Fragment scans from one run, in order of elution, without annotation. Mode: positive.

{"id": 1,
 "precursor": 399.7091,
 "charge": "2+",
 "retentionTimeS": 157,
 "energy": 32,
 "masses": [399.7085, 308.1715, 290.1610, 241.0815, 216.1341, 195.0858, 167.0929, 147.0765, 130.0500, 129.1023, 110.0714, 102.0550, 84.0808, 84.0445],
 "heights": [75, 6, 10, 5, 10, 27, 7, 23, 23, 30, 100, 9, 15, 16]}

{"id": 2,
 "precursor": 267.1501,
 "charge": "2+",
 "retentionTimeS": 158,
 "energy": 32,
 "masses": [136.0619],
 "heights": [100]}

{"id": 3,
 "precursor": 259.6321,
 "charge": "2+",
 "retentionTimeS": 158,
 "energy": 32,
 "masses": [403.2316, 304.1612, 286.1519, 242.1137, 187.1080, 152.0721, 148.0614, 130.0498, 127.0870, 102.0551, 88.0394, 84.0443, 72.0810, 70.0654],
 "heights": [19, 100, 18, 19, 81, 21, 16, 18, 27, 21, 31, 20, 34, 24]}

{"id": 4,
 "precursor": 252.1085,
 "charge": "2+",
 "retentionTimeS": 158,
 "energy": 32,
 "masses": [430.1676, 286.1498, 249.0982, 235.5877, 221.1044, 215.5910, 211.0946, 199.0959, 175.1212, 165.0541, 155.0428, 136.0758, 110.0716, 84.0446],
 "heights": [48, 63, 89, 76, 74, 28, 37, 53, 43, 28, 100, 88, 74, 96]}

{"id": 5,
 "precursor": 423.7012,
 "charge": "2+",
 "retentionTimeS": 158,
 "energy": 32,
 "masses": [660.3309, 373.1717, 262.1393, 240.1338, 239.1504, 187.0714, 159.0766, 141.0660, 129.1022, 102.0550, 87.0553, 84.0809, 84.0444, 72.0808],
 "heights": [23, 25, 42, 32, 25, 66, 100, 69, 90, 40, 24, 34, 36, 26]}

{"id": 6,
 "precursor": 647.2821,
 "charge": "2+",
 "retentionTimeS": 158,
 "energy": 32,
 "masses": [1058.4480, 1057.4379, 942.4048, 647.2823, 642.2969, 638.7713, 638.2817, 390.2102, 253.0937, 237.1348, 209.1397, 164.1181, 138.0663, 110.0714],
 "heights": [6, 17, 6, 100, 10, 5, 5, 10, 5, 19, 33, 15, 5, 69]}

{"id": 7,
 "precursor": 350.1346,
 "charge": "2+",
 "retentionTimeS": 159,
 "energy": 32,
 "masses": [359.6669, 350.1355, 335.8182, 330.1429, 221.0979, 195.0865, 159.0765, 148.0609, 130.0498, 129.1022, 110.0716, 102.0550, 84.0809, 84.0444],
 "heights": [17, 19, 29, 23, 16, 26, 18, 17, 17, 33, 100, 35, 45, 57]}

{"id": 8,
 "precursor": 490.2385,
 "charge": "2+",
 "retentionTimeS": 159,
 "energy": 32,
 "masses": [481.7246, 230.1133, 195.0819, 193.0812, 133.0605, 129.1022, 119.0815, 110.0712, 106.0501, 101.0713, 84.0806, 84.0442, 74.0601, 72.0807],
 "heights": [36, 56, 37, 87, 33, 100, 61, 69, 62, 37, 82, 81, 47, 51]}

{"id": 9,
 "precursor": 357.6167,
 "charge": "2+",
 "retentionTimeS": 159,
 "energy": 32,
 "masses": [306.1140, 297.1096, 284.5953, 275.5909, 240.1361, 159.0757, 130.0504, 129.1024, 110.0712, 102.0552, 84.0810, 84.0446, 72.0806, 70.0655],
 "heights": [34, 54, 37, 20, 21, 39, 25, 100, 69, 54, 52, 98, 38, 34]}

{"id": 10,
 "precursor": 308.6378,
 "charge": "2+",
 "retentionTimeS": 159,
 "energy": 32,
 "masses": [502.1897, 501.2203, 387.1607, 291.1544, 272.1381, 255.1091, 251.5982, 130.0865, 116.0707, 88.0393, 84.0809, 74.0234, 70.0653, 70.0289],
 "heights": [23, 23, 18, 16, 11, 10, 22, 9, 53, 10, 13, 9, 100, 31]}

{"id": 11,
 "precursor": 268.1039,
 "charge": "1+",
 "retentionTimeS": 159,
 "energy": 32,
 "masses": [268.1042, 136.0620],
 "heights": [11, 100]}

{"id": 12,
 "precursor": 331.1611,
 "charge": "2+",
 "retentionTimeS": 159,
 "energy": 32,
 "masses": [496.2584, 468.2597, 433.2023, 415.1964, 397.1767, 367.2076, 183.1131, 148.0604, 130.0501, 112.0872, 102.0551, 84.0446, 72.0809, 70.0655],
 "heights": [35, 19, 20, 18, 30, 38, 100, 20, 28, 21, 70, 70, 31, 19]}

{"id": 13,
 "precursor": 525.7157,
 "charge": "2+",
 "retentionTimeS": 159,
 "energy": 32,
 "masses": [568.3292, 504.2248, 503.7245, 503.2234, 431.2737, 429.6968, 276.1557, 270.1080, 195.0873, 159.0766, 129.1023, 110.0715, 84.0809, 84.0445],
 "heights": [9, 11, 44, 100, 13, 10, 10, 9, 15, 20, 26, 77, 25, 15]}

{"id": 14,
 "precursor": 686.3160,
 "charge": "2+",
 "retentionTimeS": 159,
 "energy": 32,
 "masses": [857.4183, 720.3671, 686.3174, 677.8055, 677.3114, 633.8093, 605.3364, 579.7748, 579.2765, 526.7540, 429.2182, 215.1035, 129.1030, 110.0715],
 "heights": [6, 6, 100, 4, 4, 4, 6, 4, 9, 4, 3, 5, 5, 14]}

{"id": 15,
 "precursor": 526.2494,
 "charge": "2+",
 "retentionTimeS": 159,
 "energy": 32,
 "masses": [568.3302, 526.2494, 504.2270, 503.7247, 481.7255, 431.2741, 284.6687, 227.0666, 159.0764, 129.1023, 110.0715, 101.0710, 84.0808, 84.0445],
 "heights": [7, 100, 9, 39, 6, 13, 7, 7, 7, 12, 46, 8, 12, 13]}

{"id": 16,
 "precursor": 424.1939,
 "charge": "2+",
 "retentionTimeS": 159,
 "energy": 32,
 "masses": [661.3218, 373.1736, 262.1401, 240.1341, 239.1506, 187.0712, 159.0765, 141.0659, 129.1022, 124.0391, 102.0550, 84.0808, 84.0446, 72.0807],
 "heights": [19, 20, 36, 32, 21, 66, 100, 75, 79, 21, 37, 28, 29, 26]}

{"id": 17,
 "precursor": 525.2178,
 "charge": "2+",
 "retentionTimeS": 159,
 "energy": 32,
 "masses": [525.2180, 503.7240, 503.2232, 494.2166, 429.6958, 276.1554, 270.1079, 195.0874, 167.0933, 159.0766, 129.1024, 110.0716, 84.0809, 84.0445],
 "heights": [11, 42, 100, 9, 11, 8, 8, 12, 7, 20, 19, 40, 17, 6]}

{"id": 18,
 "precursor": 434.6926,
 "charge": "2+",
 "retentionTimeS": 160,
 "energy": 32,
 "masses": [683.2960, 682.3187, 568.2637, 549.2795, 434.6921, 426.1810, 187.0712, 159.0764, 141.0659, 129.1023, 124.0398, 102.0551, 84.0808, 84.0446],
 "heights": [8, 7, 8, 8, 100, 7, 17, 31, 28, 20, 8, 14, 15, 13]}

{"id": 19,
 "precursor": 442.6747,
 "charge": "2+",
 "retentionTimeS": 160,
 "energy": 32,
 "masses": [442.6747, 434.1648, 385.6581, 385.1602, 376.6505, 376.1562, 350.1345, 283.6170, 283.1243, 274.6116, 226.1020, 110.0714, 84.0808, 84.0445],
 "heights": [100, 15, 14, 19, 27, 47, 20, 16, 17, 11, 12, 40, 17, 13]}

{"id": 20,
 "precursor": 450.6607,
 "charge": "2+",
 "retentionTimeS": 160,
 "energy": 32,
 "masses": [450.6619, 442.1512, 441.6512, 384.6341, 384.1417, 358.1204, 187.0715, 159.0766, 141.0655, 129.1024, 110.0712, 102.0551, 84.0809, 84.0443],
 "heights": [100, 42, 26, 39, 32, 29, 57, 68, 51, 60, 31, 40, 70, 42]}

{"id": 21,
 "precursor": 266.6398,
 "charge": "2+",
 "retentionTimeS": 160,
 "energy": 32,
 "masses": [433.2016, 286.1483, 285.6349, 276.6297, 239.1516, 183.1128, 156.0769, 129.1026, 112.0873, 110.0716, 102.0551, 84.0444, 72.0809, 70.0652],
 "heights": [26, 28, 27, 30, 29, 89, 37, 43, 26, 89, 30, 81, 100, 32]}

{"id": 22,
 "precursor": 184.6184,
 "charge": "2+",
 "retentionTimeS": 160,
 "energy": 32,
 "masses": [269.1605, 251.1506, 166.0617, 157.0797, 156.0770, 110.0714, 86.0965, 72.0809, 55.0546],
 "heights": [15, 9, 6, 6, 100, 26, 7, 82, 12]}

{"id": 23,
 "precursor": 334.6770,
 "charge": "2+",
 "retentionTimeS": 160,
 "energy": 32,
 "masses": [514.2687, 513.2745, 334.6771, 312.1682, 272.1361, 255.1070, 239.1494, 156.0769, 110.0714, 86.0967, 84.0807, 84.0445, 72.0807, 70.0653],
 "heights": [9, 9, 47, 10, 9, 12, 8, 54, 100, 17, 8, 18, 12, 9]}

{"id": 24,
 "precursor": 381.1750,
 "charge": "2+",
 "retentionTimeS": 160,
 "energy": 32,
 "masses": [534.2543, 381.1754, 372.6665, 357.6593, 304.1616, 228.0976, 200.1030, 175.1196, 141.0653, 136.0754, 110.0716, 87.0552, 84.0446, 60.0446],
 "heights": [27, 31, 77, 18, 32, 28, 22, 31, 18, 20, 100, 20, 39, 23]}

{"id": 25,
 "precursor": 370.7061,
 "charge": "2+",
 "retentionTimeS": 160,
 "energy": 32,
 "masses": [370.7055, 362.1912, 314.1645, 305.6514, 305.1520, 296.6453, 266.1244, 249.0974, 155.0932, 129.1023, 110.0714, 87.0551, 86.0965, 84.0810],
 "heights": [80, 12, 16, 10, 7, 13, 20, 10, 19, 25, 100, 13, 36, 15]}

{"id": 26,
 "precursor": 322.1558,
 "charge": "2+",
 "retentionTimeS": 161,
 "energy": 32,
 "masses": [496.2542, 397.1819, 367.2091, 183.1128, 159.0769, 130.0497, 129.1022, 112.0868, 110.0714, 102.0551, 88.0396, 84.0444, 72.0808, 55.0546],
 "heights": [19, 18, 23, 66, 26, 19, 24, 18, 37, 36, 22, 50, 100, 17]}

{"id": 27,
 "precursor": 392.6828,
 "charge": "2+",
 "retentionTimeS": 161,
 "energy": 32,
 "masses": [629.2909, 601.2962, 486.2678, 392.6826, 369.6800, 335.6714, 335.1694, 241.1293, 239.1511, 187.1081, 156.0770, 112.0870, 110.0714, 72.0809],
 "heights": [5, 5, 5, 100, 7, 9, 34, 7, 7, 21, 49, 6, 79, 11]}

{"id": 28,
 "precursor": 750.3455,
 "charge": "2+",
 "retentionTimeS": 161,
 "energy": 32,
 "masses": [985.4844, 848.4210, 750.3491, 741.8336, 741.3544, 733.3942, 643.7990, 643.2995, 605.3365, 493.2443, 253.0936, 215.1031, 129.1024, 110.0715],
 "heights": [4, 5, 100, 6, 4, 5, 4, 10, 2, 6, 3, 6, 4, 11]}

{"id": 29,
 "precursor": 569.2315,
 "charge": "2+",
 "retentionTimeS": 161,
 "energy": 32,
 "masses": [901.3306, 652.2697, 569.2319, 560.7225, 560.2282, 517.2087, 516.7098, 452.6815, 253.0929, 237.1345, 209.1400, 164.1184, 138.0660, 110.0715],
 "heights": [8, 6, 73, 8, 5, 5, 11, 11, 8, 22, 34, 14, 6, 100]}

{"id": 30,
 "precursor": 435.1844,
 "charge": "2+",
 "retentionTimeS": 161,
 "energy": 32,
 "masses": [683.2989, 568.2670, 550.2604, 435.1833, 342.1520, 324.0784, 187.0713, 159.0766, 141.0659, 129.1025, 124.0391, 102.0553, 84.0809, 84.0443],
 "heights": [20, 9, 12, 100, 11, 15, 20, 41, 37, 17, 11, 18, 10, 13]}

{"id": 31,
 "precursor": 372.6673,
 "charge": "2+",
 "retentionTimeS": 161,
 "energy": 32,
 "masses": [501.2388, 355.6421, 240.1342, 239.1508, 154.0499, 129.1024, 116.0706, 110.0719, 102.0551, 88.0397, 87.0553, 84.0809, 84.0447, 70.0653],
 "heights": [23, 18, 37, 33, 22, 100, 60, 14, 19, 22, 31, 25, 14, 81]}

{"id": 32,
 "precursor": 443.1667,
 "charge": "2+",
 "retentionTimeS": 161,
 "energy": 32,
 "masses": [443.1672, 434.1653, 385.6540, 376.6466, 350.1344, 292.6210, 284.1108, 283.6153, 226.1028, 159.0768, 141.0658, 110.0718, 102.0551, 84.0444],
 "heights": [100, 9, 12, 23, 22, 13, 11, 15, 17, 12, 14, 9, 9, 9]}

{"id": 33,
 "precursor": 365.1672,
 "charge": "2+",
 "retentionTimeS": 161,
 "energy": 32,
 "masses": [616.2494, 615.2678, 598.2264, 501.2346, 386.2086, 255.1088, 185.0567, 184.0712, 116.0706, 110.0715, 88.0394, 87.0554, 70.0652, 70.0289],
 "heights": [9, 11, 8, 31, 11, 9, 16, 9, 76, 8, 16, 31, 100, 33]}

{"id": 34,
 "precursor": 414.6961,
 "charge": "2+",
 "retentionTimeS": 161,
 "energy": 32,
 "masses": [406.6767, 406.1821, 262.1439, 240.1352, 159.0766, 156.0768, 141.0658, 129.1023, 110.0715, 102.0550, 101.0707, 84.0808, 84.0445, 72.0809],
 "heights": [25, 23, 31, 31, 32, 27, 27, 100, 52, 27, 25, 47, 61, 30]}

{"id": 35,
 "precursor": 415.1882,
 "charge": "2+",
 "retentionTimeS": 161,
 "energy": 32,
 "masses": [415.1883, 406.6766, 373.1728, 262.1414, 240.1343, 187.0709, 159.0764, 141.0659, 134.0449, 129.1024, 102.0550, 84.0808, 84.0445, 72.0808],
 "heights": [41, 20, 21, 28, 29, 19, 36, 28, 18, 100, 22, 42, 44, 39]}

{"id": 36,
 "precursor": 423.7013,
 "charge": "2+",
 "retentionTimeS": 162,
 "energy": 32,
 "masses": [661.3179, 373.1694, 262.1397, 240.1340, 239.1502, 187.0712, 159.0766, 141.0661, 129.1023, 124.0394, 102.0552, 84.0809, 84.0444, 72.0809],
 "heights": [44, 16, 30, 24, 17, 56, 100, 74, 55, 22, 36, 19, 25, 33]}

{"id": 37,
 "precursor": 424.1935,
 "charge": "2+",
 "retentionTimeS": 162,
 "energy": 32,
 "masses": [661.3176, 373.1734, 262.1399, 240.1329, 239.1508, 187.0713, 159.0764, 141.0659, 129.1027, 124.0391, 102.0549, 84.0809, 84.0447, 72.0809],
 "heights": [37, 16, 27, 21, 18, 55, 100, 77, 60, 22, 40, 21, 31, 36]}

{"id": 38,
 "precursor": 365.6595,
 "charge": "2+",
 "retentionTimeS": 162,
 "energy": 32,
 "masses": [616.2536, 615.2662, 501.2372, 386.2071, 300.1074, 255.1099, 185.0552, 116.0706, 115.0505, 112.0869, 88.0392, 87.0554, 70.0653, 70.0289],
 "heights": [10, 12, 30, 10, 8, 9, 16, 76, 10, 9, 16, 28, 100, 37]}

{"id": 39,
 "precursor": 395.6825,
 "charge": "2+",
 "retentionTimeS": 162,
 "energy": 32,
 "masses": [390.2014, 373.1722, 372.1913, 355.1611, 337.1518, 262.1397, 240.1346, 239.1505, 134.0449, 129.1024, 102.0551, 84.0809, 84.0445, 72.0809],
 "heights": [21, 48, 21, 56, 34, 41, 36, 24, 19, 100, 20, 30, 51, 68]}

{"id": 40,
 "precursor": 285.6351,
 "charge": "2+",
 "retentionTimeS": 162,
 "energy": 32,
 "masses": [415.1933, 387.1993, 285.6352, 267.1087, 262.6324, 249.0983, 241.1292, 221.1025, 156.0770, 112.0869, 110.0714, 102.0553, 70.0653, 60.0559],
 "heights": [16, 18, 99, 8, 12, 6, 13, 6, 52, 8, 100, 6, 22, 11]}

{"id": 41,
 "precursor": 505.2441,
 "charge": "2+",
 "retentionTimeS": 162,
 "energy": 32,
 "masses": [568.3314, 505.2442, 483.7511, 483.2497, 474.7392, 474.2444, 431.2733, 404.2164, 270.1082, 159.0766, 129.1023, 110.0716, 84.0809, 84.0445],
 "heights": [9, 16, 42, 100, 5, 4, 9, 7, 8, 20, 7, 20, 5, 7]}

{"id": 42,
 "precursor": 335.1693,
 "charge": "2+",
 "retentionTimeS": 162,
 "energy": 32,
 "masses": [514.2619, 486.2676, 385.2205, 357.2235, 335.1696, 312.1667, 256.1764, 241.1298, 239.1504, 156.0770, 110.0714, 102.0549, 84.0445, 72.0809],
 "heights": [11, 11, 6, 5, 100, 14, 6, 5, 18, 41, 75, 5, 5, 23]}

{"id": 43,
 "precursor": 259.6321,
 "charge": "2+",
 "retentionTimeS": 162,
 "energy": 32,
 "masses": [304.1613, 286.1522, 187.1077, 152.0699, 148.0599, 130.0503, 129.1023, 127.0865, 102.0551, 88.0394, 84.0809, 84.0446, 72.0809, 70.0652],
 "heights": [100, 24, 84, 21, 22, 34, 25, 29, 18, 36, 67, 40, 30, 23]}

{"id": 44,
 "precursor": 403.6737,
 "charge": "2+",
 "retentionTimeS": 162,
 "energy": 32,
 "masses": [784.3577, 647.3005, 532.2758, 431.2665, 403.6726, 346.1610, 335.1445, 284.6677, 187.1084, 156.0779, 129.1023, 110.0714, 84.0446, 72.0805],
 "heights": [7, 10, 6, 5, 100, 13, 23, 5, 9, 10, 6, 31, 7, 5]}

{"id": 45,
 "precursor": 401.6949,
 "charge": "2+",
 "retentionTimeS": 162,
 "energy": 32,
 "masses": [401.6944, 373.1831, 240.1356, 216.1868, 159.0778, 141.0652, 130.0510, 129.1030, 110.0710, 102.0552, 84.0807, 84.0447, 72.0811, 70.0654],
 "heights": [20, 23, 28, 20, 30, 20, 25, 80, 83, 34, 87, 72, 100, 29]}

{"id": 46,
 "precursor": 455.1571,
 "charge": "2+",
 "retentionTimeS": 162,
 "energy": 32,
 "masses": [446.1534, 437.1435, 428.6401, 428.1421, 419.6360, 419.1370, 410.6270, 410.1307, 401.1295, 344.1174, 159.0774, 129.1035, 84.0811, 84.0443],
 "heights": [13, 34, 23, 46, 44, 100, 17, 33, 15, 13, 14, 16, 28, 14]}

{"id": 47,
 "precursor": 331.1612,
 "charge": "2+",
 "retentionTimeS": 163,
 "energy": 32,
 "masses": [496.2554, 397.1822, 373.1719, 367.2111, 240.1351, 226.1179, 183.1132, 130.0502, 129.1024, 102.0551, 84.0809, 84.0445, 72.0809, 70.0289],
 "heights": [30, 28, 30, 33, 24, 35, 100, 30, 98, 71, 24, 80, 87, 32]}

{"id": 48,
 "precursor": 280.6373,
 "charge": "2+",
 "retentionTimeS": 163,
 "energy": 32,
 "masses": [433.2043, 304.1613, 299.0619, 280.6371, 265.0170, 229.1187, 185.0926, 175.1193, 158.0924, 116.0704, 102.0549, 84.0445, 70.0651, 56.0499],
 "heights": [55, 43, 57, 28, 10, 11, 12, 34, 12, 12, 12, 100, 13, 17]}

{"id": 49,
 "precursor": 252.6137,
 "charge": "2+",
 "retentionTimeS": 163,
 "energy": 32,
 "masses": [430.1690, 249.0974, 235.5870, 235.1188, 221.1041, 215.5898, 206.1178, 182.0808, 165.0552, 156.0773, 155.0427, 136.0755, 110.0716, 84.0447],
 "heights": [20, 38, 36, 53, 35, 16, 16, 21, 17, 15, 75, 49, 100, 15]}

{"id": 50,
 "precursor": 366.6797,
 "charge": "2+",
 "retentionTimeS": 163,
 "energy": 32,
 "masses": [546.2888, 258.1451, 187.0714, 159.0766, 141.0660, 138.0546, 129.1028, 116.0706, 102.0551, 87.0555, 84.0445, 72.0809, 70.0653, 70.0289],
 "heights": [44, 26, 43, 87, 69, 34, 30, 72, 34, 26, 34, 32, 100, 47]}

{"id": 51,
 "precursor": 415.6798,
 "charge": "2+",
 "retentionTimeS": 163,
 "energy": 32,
 "masses": [406.6754, 373.1723, 355.1614, 262.1404, 240.1338, 187.0711, 159.0770, 141.0656, 134.0448, 129.1024, 102.0552, 84.0808, 84.0445, 72.0809],
 "heights": [22, 24, 19, 26, 28, 24, 40, 30, 21, 100, 23, 45, 42, 49]}

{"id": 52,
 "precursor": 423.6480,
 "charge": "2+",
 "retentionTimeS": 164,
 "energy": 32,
 "masses": [661.3232, 262.1397, 240.1339, 239.1500, 187.0706, 159.0766, 141.0660, 129.1024, 124.0391, 102.0549, 101.0706, 84.0811, 84.0445, 72.0808],
 "heights": [37, 20, 23, 20, 47, 100, 76, 51, 20, 39, 13, 22, 27, 28]}

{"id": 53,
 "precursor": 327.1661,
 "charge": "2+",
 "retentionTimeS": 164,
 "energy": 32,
 "masses": [295.6492, 287.1364, 247.1061, 182.0818, 165.0553, 156.0755, 155.0810, 136.0757, 129.1017, 110.0714, 98.9845, 84.0811, 84.0447, 70.0652],
 "heights": [19, 23, 16, 36, 20, 20, 18, 100, 32, 92, 21, 63, 72, 22]}

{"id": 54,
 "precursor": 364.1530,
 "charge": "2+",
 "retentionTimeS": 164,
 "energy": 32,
 "masses": [475.2155, 433.2010, 364.1562, 175.1205, 129.1033, 116.0711, 112.0866, 110.0717, 102.0547, 88.0396, 84.0809, 84.0444, 73.0286, 70.0652],
 "heights": [30, 26, 26, 28, 34, 33, 23, 100, 24, 30, 38, 96, 48, 86]}

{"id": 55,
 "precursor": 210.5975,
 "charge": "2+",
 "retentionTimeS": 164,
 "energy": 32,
 "masses": [319.1424, 301.1294, 229.0039, 196.9202, 192.1030, 164.1074, 156.0770, 136.0760, 124.0399, 110.0720, 84.0448, 74.0599, 58.0654, 56.0498],
 "heights": [21, 11, 22, 15, 16, 48, 100, 12, 14, 49, 17, 51, 10, 24]}

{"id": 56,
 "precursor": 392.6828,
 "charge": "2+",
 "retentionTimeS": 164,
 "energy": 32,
 "masses": [629.2897, 601.2938, 486.2669, 392.6830, 369.6861, 335.6702, 335.1693, 302.8099, 241.1279, 239.1486, 187.1079, 156.0766, 110.0714, 72.0805],
 "heights": [6, 7, 5, 100, 6, 9, 36, 6, 6, 6, 19, 48, 74, 8]}

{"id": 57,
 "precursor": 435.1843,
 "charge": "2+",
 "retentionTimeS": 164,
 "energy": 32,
 "masses": [683.3031, 546.2825, 435.1837, 426.1801, 324.1610, 324.0809, 187.0726, 159.0771, 141.0655, 129.1024, 124.0399, 102.0550, 84.0808, 84.0448],
 "heights": [21, 10, 100, 9, 8, 17, 14, 40, 32, 18, 8, 15, 11, 15]}

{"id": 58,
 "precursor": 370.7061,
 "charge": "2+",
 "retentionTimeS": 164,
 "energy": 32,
 "masses": [370.7060, 362.1953, 314.1653, 305.6522, 305.1543, 296.6470, 266.1247, 249.0983, 155.0930, 129.1026, 110.0714, 87.0552, 86.0965, 84.0808],
 "heights": [79, 14, 20, 8, 9, 11, 20, 12, 16, 24, 100, 15, 33, 12]}

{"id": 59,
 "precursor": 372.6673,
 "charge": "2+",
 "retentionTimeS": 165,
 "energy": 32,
 "masses": [501.2401, 355.6393, 336.0833, 326.1194, 240.1347, 216.0985, 154.0502, 129.1024, 116.0707, 102.0553, 88.0397, 87.0553, 84.0447, 70.0653],
 "heights": [29, 19, 19, 17, 22, 21, 33, 54, 73, 20, 29, 35, 17, 100]}

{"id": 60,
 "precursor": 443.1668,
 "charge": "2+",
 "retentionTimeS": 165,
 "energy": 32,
 "masses": [443.1686, 434.1826, 385.6524, 377.1471, 376.6442, 350.1344, 292.6223, 283.6159, 226.1034, 159.0758, 141.0655, 110.0713, 84.0802, 84.0436],
 "heights": [100, 11, 13, 9, 21, 17, 13, 16, 14, 13, 13, 31, 10, 9]}

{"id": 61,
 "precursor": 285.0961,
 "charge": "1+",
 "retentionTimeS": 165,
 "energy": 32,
 "masses": [153.0592, 152.0569],
 "heights": [100, 85]}

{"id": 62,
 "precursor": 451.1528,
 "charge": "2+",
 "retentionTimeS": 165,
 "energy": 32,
 "masses": [451.1501, 442.7397, 442.1480, 433.7220, 384.6357, 358.1236, 187.0727, 159.0765, 141.0662, 129.1021, 110.0715, 102.0551, 84.0809, 84.0445],
 "heights": [92, 45, 29, 29, 29, 26, 35, 58, 44, 36, 100, 26, 45, 38]}

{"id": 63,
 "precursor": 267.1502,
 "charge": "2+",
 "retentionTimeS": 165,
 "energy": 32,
 "masses": [433.2082, 367.2037, 304.1616, 286.1480, 239.1500, 183.1129, 156.0771, 136.0618, 129.1020, 110.0714, 102.0550, 84.0445, 72.0809, 70.0652],
 "heights": [33, 26, 35, 35, 29, 92, 28, 69, 42, 65, 39, 100, 98, 32]}

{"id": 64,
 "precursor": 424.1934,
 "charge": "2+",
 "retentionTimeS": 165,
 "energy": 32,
 "masses": [661.3152, 373.1718, 262.1393, 240.1333, 239.1514, 187.0717, 159.0766, 141.0659, 129.1025, 124.0397, 102.0553, 84.0806, 84.0449, 72.0809],
 "heights": [40, 19, 29, 18, 13, 55, 100, 77, 51, 20, 30, 16, 24, 26]}

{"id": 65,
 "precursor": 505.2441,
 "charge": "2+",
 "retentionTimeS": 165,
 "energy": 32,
 "masses": [568.3196, 505.2401, 483.7506, 483.2499, 474.7378, 431.2737, 270.1081, 187.0720, 159.0767, 141.0659, 129.1031, 110.0717, 102.0551, 84.0444],
 "heights": [8, 15, 43, 100, 6, 10, 7, 7, 26, 9, 8, 20, 5, 11]}

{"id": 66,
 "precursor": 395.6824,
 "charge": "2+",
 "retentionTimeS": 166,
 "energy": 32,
 "masses": [390.1990, 373.1726, 355.1615, 337.1497, 262.1401, 240.1339, 239.1510, 227.0656, 181.0607, 129.1023, 102.0550, 84.0809, 84.0444, 72.0809],
 "heights": [19, 41, 28, 40, 31, 28, 21, 24, 21, 100, 19, 28, 33, 43]}

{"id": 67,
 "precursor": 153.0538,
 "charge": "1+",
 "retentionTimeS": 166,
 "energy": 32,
 "masses": [136.0333, 135.0301, 111.0388, 110.0350],
 "heights": [100, 93, 20, 6]}

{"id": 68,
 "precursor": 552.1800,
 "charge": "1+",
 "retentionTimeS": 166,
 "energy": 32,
 "masses": [284.0986, 152.0569],
 "heights": [6, 100]}

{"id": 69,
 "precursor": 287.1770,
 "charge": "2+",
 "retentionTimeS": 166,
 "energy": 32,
 "masses": [287.1771, 278.1715, 248.6478, 231.1363, 230.6349, 222.6570, 222.1235, 221.6298, 175.1191, 154.0611, 112.0871, 86.0964, 84.0444, 70.0652],
 "heights": [100, 8, 9, 13, 73, 10, 8, 11, 10, 8, 8, 16, 16, 15]}

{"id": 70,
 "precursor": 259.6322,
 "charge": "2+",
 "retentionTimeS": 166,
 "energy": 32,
 "masses": [304.1610, 286.1522, 243.1713, 187.1080, 152.0713, 148.0603, 130.0501, 129.1022, 127.0872, 88.0394, 84.0808, 84.0445, 72.0810, 70.0652],
 "heights": [100, 29, 27, 84, 24, 25, 34, 36, 25, 39, 99, 42, 36, 36]}

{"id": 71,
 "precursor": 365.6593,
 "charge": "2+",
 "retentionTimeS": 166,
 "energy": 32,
 "masses": [501.2387, 386.2132, 348.1444, 255.1094, 185.0552, 184.0711, 138.0540, 116.0708, 110.0713, 98.0235, 88.0395, 87.0555, 70.0653, 70.0290],
 "heights": [26, 12, 10, 10, 14, 8, 12, 68, 17, 9, 21, 52, 100, 20]}

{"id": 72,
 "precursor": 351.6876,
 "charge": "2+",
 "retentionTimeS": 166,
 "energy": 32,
 "masses": [452.2274, 351.6854, 306.1557, 284.1360, 251.1505, 234.1241, 223.1553, 178.1341, 166.0614, 147.0764, 138.0659, 130.0502, 110.0715, 84.0443],
 "heights": [26, 7, 9, 20, 37, 22, 14, 13, 29, 11, 7, 9, 100, 13]}

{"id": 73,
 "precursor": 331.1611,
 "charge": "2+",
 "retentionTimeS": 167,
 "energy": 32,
 "masses": [496.2495, 468.2574, 433.2057, 397.1828, 367.2092, 183.1129, 157.1084, 148.0605, 130.0497, 112.0871, 102.0551, 84.0444, 72.0808, 70.0653],
 "heights": [34, 21, 20, 28, 37, 100, 20, 20, 28, 17, 64, 75, 40, 20]}

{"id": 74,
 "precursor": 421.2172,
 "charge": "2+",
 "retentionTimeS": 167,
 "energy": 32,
 "masses": [287.6782, 287.1772, 278.6670, 278.1730, 231.1357, 230.6350, 222.6571, 221.6325, 137.0461, 110.0712, 86.0968, 84.0445],
 "heights": [22, 100, 3, 4, 4, 28, 3, 3, 8, 3, 4, 4]}

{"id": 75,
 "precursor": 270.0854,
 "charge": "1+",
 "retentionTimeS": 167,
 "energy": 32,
 "masses": [206.1289, 179.1173, 138.0488, 137.0459],
 "heights": [5, 4, 100, 93]}

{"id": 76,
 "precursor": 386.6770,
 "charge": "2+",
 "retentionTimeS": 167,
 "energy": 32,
 "masses": [373.1720, 372.1888, 355.1612, 337.1507, 262.1398, 253.9713, 240.1341, 239.1527, 236.0090, 129.1024, 110.0716, 84.0809, 84.0444, 72.0809],
 "heights": [30, 15, 26, 40, 25, 14, 26, 16, 21, 100, 22, 39, 29, 41]}

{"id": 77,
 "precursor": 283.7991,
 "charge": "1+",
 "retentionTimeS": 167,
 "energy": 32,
 "masses": [152.0568],
 "heights": [100]}

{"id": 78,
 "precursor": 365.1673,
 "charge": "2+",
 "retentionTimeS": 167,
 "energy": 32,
 "masses": [615.2631, 501.2412, 386.2101, 348.1413, 318.6227, 196.0606, 185.0556, 116.0707, 112.0869, 110.0711, 88.0394, 87.0553, 70.0652, 70.0289],
 "heights": [9, 28, 14, 12, 10, 10, 11, 67, 9, 13, 20, 48, 100, 15]}

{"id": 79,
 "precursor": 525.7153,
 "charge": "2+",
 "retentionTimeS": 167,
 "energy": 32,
 "masses": [814.2892, 525.7191, 517.2039, 503.7228, 503.2242, 453.1807, 452.6775, 253.0924, 237.1352, 209.1397, 164.1180, 138.0664, 129.1021, 110.0715],
 "heights": [7, 45, 5, 7, 15, 5, 8, 7, 17, 28, 11, 6, 6, 100]}

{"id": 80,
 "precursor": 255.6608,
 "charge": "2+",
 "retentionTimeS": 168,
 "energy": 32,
 "masses": [373.2555, 255.6607, 238.1198, 206.6286, 206.1268, 183.1239, 153.6003, 147.5883, 145.0974, 136.0765, 133.5900, 110.0715, 84.0445, 72.0808],
 "heights": [13, 67, 10, 14, 92, 12, 15, 11, 11, 16, 11, 100, 30, 35]}

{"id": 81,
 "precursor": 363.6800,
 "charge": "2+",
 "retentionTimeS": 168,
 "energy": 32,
 "masses": [452.2254, 434.2143, 365.1930, 346.1623, 251.1502, 241.0817, 223.1553, 147.0764, 130.0500, 129.0659, 110.0714, 102.0549, 101.0710, 84.0444],
 "heights": [18, 17, 16, 21, 56, 29, 47, 81, 78, 15, 83, 15, 23, 100]}

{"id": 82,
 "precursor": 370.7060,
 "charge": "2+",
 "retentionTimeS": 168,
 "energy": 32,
 "masses": [370.7062, 362.1965, 348.2020, 314.1638, 305.6512, 296.6469, 266.1252, 249.0993, 155.0933, 129.1021, 110.0715, 87.0555, 86.0965, 84.0809],
 "heights": [83, 14, 9, 17, 9, 8, 21, 13, 18, 22, 100, 13, 34, 15]}

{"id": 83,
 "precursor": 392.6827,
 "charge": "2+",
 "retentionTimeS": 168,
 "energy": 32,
 "masses": [629.2844, 392.6830, 383.6786, 371.1980, 369.6803, 335.6720, 335.1697, 241.1279, 239.1530, 187.1081, 156.0772, 112.0877, 110.0715, 72.0810],
 "heights": [6, 100, 5, 5, 6, 7, 32, 4, 5, 17, 41, 4, 61, 9]}

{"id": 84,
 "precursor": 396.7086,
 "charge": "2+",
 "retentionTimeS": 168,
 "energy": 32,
 "masses": [679.3271, 373.1732, 262.1426, 223.1068, 173.1286, 147.0766, 129.1022, 106.0501, 102.0548, 86.0965, 84.0808, 84.0444, 74.0604, 72.0808],
 "heights": [10, 11, 9, 10, 10, 20, 53, 18, 11, 100, 24, 20, 9, 18]}

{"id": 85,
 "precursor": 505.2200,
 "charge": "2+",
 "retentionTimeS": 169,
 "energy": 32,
 "masses": [483.2499, 478.2057, 463.7012, 463.1991, 457.2010, 247.0713, 240.1349, 187.0724, 159.0768, 141.0662, 129.1024, 84.0809, 84.0444, 72.0809],
 "heights": [34, 34, 38, 100, 29, 48, 25, 28, 46, 33, 91, 39, 30, 36]}

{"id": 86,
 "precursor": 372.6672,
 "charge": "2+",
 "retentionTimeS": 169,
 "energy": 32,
 "masses": [501.2407, 372.6692, 355.6390, 336.0811, 216.0983, 154.0500, 129.1025, 116.0706, 110.0715, 102.0548, 88.0395, 87.0554, 84.0444, 70.0652],
 "heights": [29, 24, 20, 27, 19, 39, 25, 74, 34, 30, 26, 32, 24, 100]}

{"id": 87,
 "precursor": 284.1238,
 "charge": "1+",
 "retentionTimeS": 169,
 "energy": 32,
 "masses": [152.0569, 110.0718],
 "heights": [100, 4]}

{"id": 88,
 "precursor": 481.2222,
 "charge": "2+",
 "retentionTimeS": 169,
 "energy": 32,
 "masses": [762.3427, 481.2228, 463.7045, 276.1555, 200.1032, 195.0874, 183.0766, 167.0928, 166.0500, 136.0757, 129.1024, 110.0716, 89.0710, 84.0809],
 "heights": [24, 100, 21, 18, 58, 19, 42, 22, 21, 23, 27, 84, 58, 18]}

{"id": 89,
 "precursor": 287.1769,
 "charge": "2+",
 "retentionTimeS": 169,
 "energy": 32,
 "masses": [287.1771, 278.6662, 278.1725, 231.1375, 230.6348, 225.6435, 222.6567, 222.1228, 221.6290, 175.1190, 112.0869, 86.0966, 84.0445, 70.0650],
 "heights": [100, 7, 6, 11, 60, 6, 7, 6, 8, 7, 5, 13, 11, 8]}

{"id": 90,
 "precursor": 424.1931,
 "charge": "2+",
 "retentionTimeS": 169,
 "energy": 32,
 "masses": [661.3174, 373.1728, 262.1393, 240.1355, 239.1504, 187.0714, 159.0766, 141.0662, 129.1023, 124.0392, 102.0553, 84.0809, 84.0446, 72.0809],
 "heights": [40, 17, 31, 22, 18, 64, 100, 76, 62, 23, 39, 19, 28, 32]}

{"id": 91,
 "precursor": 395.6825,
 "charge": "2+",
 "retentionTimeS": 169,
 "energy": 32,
 "masses": [390.2010, 373.1739, 372.1836, 355.1616, 337.1503, 262.1400, 240.1347, 239.1500, 181.0609, 129.1024, 102.0553, 84.0810, 84.0444, 72.0808],
 "heights": [18, 41, 19, 35, 43, 32, 33, 21, 19, 100, 23, 30, 41, 48]}

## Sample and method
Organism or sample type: Homo sapiens
Acquired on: Thermo Q Exactive HF-X Orbitrap
Clinical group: low semen quality
Birth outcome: Not-live birth
Material: seminal plasma
Run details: seminal quality: LSQ; chromatography: Reversed phase; Acquity UPLC HSS T3 C18 (100 x 2.1mm, 1.8um)
Title: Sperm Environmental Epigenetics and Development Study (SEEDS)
